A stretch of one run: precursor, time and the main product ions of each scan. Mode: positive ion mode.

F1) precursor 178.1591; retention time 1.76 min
88.0216:6, 91.0543:8, 119.0492:19, 131.9742:2, 149.1210:1,
172.9518:1, 178.1591:100

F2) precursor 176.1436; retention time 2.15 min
106.9922:15, 118.0861:3, 125.0028:27, 129.8880:4, 176.1434:100

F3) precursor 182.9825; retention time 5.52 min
88.9321:2, 89.9401:2, 90.9478:18, 99.9482:1, 106.9429:3,
107.9506:3, 108.9584:3, 113.9638:100, 118.9676:4, 124.0506:14,
125.9609:3, 130.9664:6, 131.9743:37, 141.9588:28, 141.9830:1,
148.9771:7, 150.9572:1, 154.9905:3, 159.9694:30, 166.0853:1,
182.9854:1

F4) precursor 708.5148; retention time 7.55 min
116.0138:2, 116.9912:2, 134.9820:19, 243.2648:2, 327.0782:16,
383.1407:30, 439.2036:57, 495.2662:100, 540.4161:2, 551.3293:42,
574.4900:3, 596.4771:18, 607.3912:42, 611.4913:2, 663.4510:27

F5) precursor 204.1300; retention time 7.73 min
83.1134:7, 111.9692:10, 112.9670:76, 116.9517:41, 122.0714:100,
130.9769:9, 134.9623:12, 146.0716:41, 162.1031:43, 163.0864:10,
163.0986:63, 180.9550:29, 187.0988:66, 187.1228:9

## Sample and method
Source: Cucumis melo
Mass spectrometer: q-exactive
Study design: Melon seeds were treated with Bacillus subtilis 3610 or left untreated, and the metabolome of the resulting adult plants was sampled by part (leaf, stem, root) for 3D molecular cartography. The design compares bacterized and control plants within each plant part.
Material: root
Time: 45 days plant
Treatment: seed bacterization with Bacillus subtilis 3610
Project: Bacterized plants 2 - control and 3610
